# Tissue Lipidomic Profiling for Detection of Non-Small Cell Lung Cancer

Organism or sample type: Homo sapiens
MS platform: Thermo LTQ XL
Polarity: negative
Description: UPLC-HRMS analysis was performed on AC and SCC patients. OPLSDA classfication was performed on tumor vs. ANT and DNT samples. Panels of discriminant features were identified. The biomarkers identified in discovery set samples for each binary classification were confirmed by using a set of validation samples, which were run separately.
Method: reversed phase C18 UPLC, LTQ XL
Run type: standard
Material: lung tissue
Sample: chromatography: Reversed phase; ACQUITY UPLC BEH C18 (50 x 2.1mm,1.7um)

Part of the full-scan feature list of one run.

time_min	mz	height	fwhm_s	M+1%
17.02	170.0713	3.9e4	10	-
17.02	170.0457	3.2e4	13	-
17.02	113.0171	3.1e4	8	-
17.02	255.9219	2.8e4	9	-
17.04	150.0296	5.3e4	15	-
17.04	269.9598	5.2e4	57	-
17.04	148.0141	4.5e4	35	-
17.04	439.1242	3.2e4	7	-
17.06	131.0700	5.2e4	114	-
17.06	537.1078	4.4e4	9	-
17.06	179.0343	4.3e4	9	-
17.06	220.0619	4.0e4	21	-
17.06	472.0928	3.9e4	14	-
17.08	405.0811	4.5e4	17	-
17.08	193.0509	2.9e4	7	-
17.09	425.1416	5.4e4	23	-
17.09	296.8900	5.1e4	22	-
17.09	140.0340	4.4e4	24	-
17.09	185.0347	3.5e4	38	-
17.11	134.0459	4.9e4	30	-
17.11	168.0557	4.4e4	26	-
17.11	353.9549	4.1e4	15	-
17.13	183.0038	4.6e4	32	-
17.13	135.0551	3.8e4	8	-
17.13	230.9309	3.3e4	8	-
17.13	272.1070	2.5e4	9	-
17.15	374.9065	5.3e4	32	-
17.15	164.0342	5.2e4	8	-
17.15	211.0617	4.8e4	29	-
17.15	229.0808	4.7e4	9	-
17.15	493.0579	3.9e4	23	-
17.15	186.8870	3.7e4	20	-
17.15	121.0030	3.6e4	24	-
17.15	158.0712	3.5e4	7	-
17.15	181.0042	3.4e4	13	-
17.15	109.9982	3.2e4	14	-
17.17	185.9679	5.3e4	8	-
17.17	465.1359	4.4e4	17	-
17.17	125.0344	3.9e4	7	-
17.17	210.0414	3.1e4	12	-
17.19	521.0934	4.9e4	13	-
17.19	151.0388	4.8e4	17	-
17.19	387.0930	4.6e4	8	-
17.19	516.9881	4.4e4	14	-
17.19	181.0057	4.2e4	6	-
17.19	169.0145	3.6e4	14	-
17.19	309.1742	3.1e4	14	-
17.19	187.0504	2.9e4	7	-
17.21	186.0664	4.7e4	41	-
17.21	255.9217	4.1e4	22	-
17.23	228.1599	4.8e4	37	-
17.23	250.0442	4.7e4	10	-
17.23	181.0851	4.6e4	16	-
17.23	615.1338	4.1e4	9	-
17.23	295.2275	3.9e4	24	-
17.23	111.0073	3.7e4	9	-
17.23	173.0346	3.5e4	16	-
17.25	451.0190	5.1e4	14	-
17.25	248.0573	4.7e4	36	-
17.25	153.0294	4.3e4	6	-
17.25	113.0170	3.5e4	13	-
17.27	174.0300	5.2e4	30	-
17.27	204.0294	4.4e4	21	-
17.27	292.0548	4.4e4	12	-
17.27	264.9342	4.4e4	41	-
17.27	366.9400	3.8e4	7	-
17.27	215.0923	3.0e4	8	-
17.29	297.2433	3.5e4	5	-
17.29	293.0495	3.3e4	15	-
17.31	409.0837	4.6e4	38	-
17.31	144.0443	4.3e4	36	-
17.31	475.2555	4.3e4	24	-
17.31	227.0568	4.0e4	20	-
17.31	406.1209	3.4e4	6	-
17.31	127.0136	3.4e4	9	-
17.33	228.9023	5.4e4	27	-
17.33	187.8880	5.3e4	24	-
17.33	222.8776	4.5e4	16	-
17.33	212.0570	4.3e4	52	-
17.33	221.0816	4.3e4	14	-
17.33	193.0509	3.9e4	13	-
17.33	369.1210	3.4e4	6	-
17.33	298.0720	3.2e4	14	-
17.35	278.0392	5.3e4	45	-
17.35	201.0409	4.5e4	8	-
17.35	215.0567	2.9e4	15	-
17.37	158.8919	4.8e4	14	-
17.37	353.9547	3.9e4	20	-
17.37	159.1017	3.4e4	9	-
17.37	285.9670	3.0e4	10	-
17.38	112.9977	4.2e4	14	-
17.38	237.0413	2.8e4	15	-
17.40	161.8845	4.3e4	19	-
17.40	218.0464	3.1e4	15	-
17.40	217.8352	3.1e4	12	-
17.42	145.0857	5.4e4	16	-
17.42	153.0294	4.1e4	20	-
17.42	299.2589	3.4e4	7	-
17.44	700.9084	4.7e4	16	-
17.44	188.8867	4.5e4	15	-
17.44	345.0614	4.4e4	5	-
17.44	215.9931	3.9e4	8	-
17.46	160.0142	5.1e4	37	-
17.46	406.1208	4.3e4	19	-
17.46	181.0561	3.6e4	12	-
17.48	183.0038	4.6e4	9	-
17.48	157.0858	3.7e4	23	-
17.48	366.9404	3.6e4	8	-
17.50	309.1740	4.9e4	16	-
17.50	184.8886	4.4e4	14	-
17.50	191.1069	4.3e4	20	-
17.50	193.0862	3.6e4	10	-
17.50	168.0300	3.5e4	14	-
17.50	136.9979	3.3e4	12	-
17.50	201.0769	2.9e4	10	-
17.50	286.8610	2.7e4	9	-
17.54	367.2643	5.4e4	31	-
17.54	126.0183	4.8e4	19	-
17.54	184.0613	4.4e4	16	-
17.54	112.0026	4.3e4	43	-
17.54	217.0518	4.3e4	12	-
17.54	150.0297	4.2e4	13	-
17.54	173.8303	3.0e4	15	-
17.56	499.1284	5.2e4	17	-
17.56	499.0970	5.2e4	15	-
17.56	352.7075	3.6e4	13	-
17.58	354.7046	5.2e4	27	-
17.58	168.0557	3.5e4	6	-
17.58	837.1157	3.4e4	9	-
17.60	425.1417	4.7e4	15	-
17.60	175.0502	4.6e4	13	-
17.60	173.1172	3.6e4	8	-
17.60	113.0172	3.1e4	12	-
17.62	115.0386	5.3e4	24	-
17.62	118.0284	3.9e4	34	-
17.62	264.9342	3.9e4	7	-
17.64	472.0780	4.6e4	8	-
17.64	127.0136	3.9e4	26	-
17.66	405.0804	4.3e4	23	-
17.66	129.0121	4.2e4	31	-
17.66	193.0343	3.8e4	26	-
17.66	117.9177	3.0e4	8	-
17.69	236.9298	4.9e4	37	-
17.69	183.0038	4.9e4	10	-
17.69	539.1381	4.4e4	26	-
17.69	429.9971	4.4e4	13	-
17.69	154.0400	2.9e4	8	-
17.71	228.1598	4.2e4	10	-
17.71	139.0500	3.6e4	8	-
17.71	375.0217	3.4e4	9	-
17.73	215.0565	5.1e4	9	-
17.73	409.0832	4.8e4	10	-
17.73	366.9401	3.5e4	12	-
17.75	148.0140	4.1e4	28	-
17.77	160.9728	5.3e4	24	-
17.77	507.1113	4.7e4	8	-
17.77	139.0028	3.7e4	13	-
17.77	153.0545	3.5e4	9	-
17.77	141.0738	3.4e4	15	-
17.79	194.8915	5.3e4	17	-
17.79	778.1651	4.8e4	19	-
17.79	307.9337	4.5e4	8	-
17.79	134.0458	4.4e4	31	-
17.79	229.0810	3.2e4	14	-
17.81	161.8844	3.9e4	10	-
17.83	162.0661	5.1e4	12	-
17.85	101.9322	3.6e4	9	-
17.85	353.2008	3.3e4	5	-
17.85	177.8590	2.7e4	8	-
17.87	453.0157	4.7e4	10	-
17.87	179.0453	3.3e4	8	-
17.89	144.0442	4.6e4	12	-
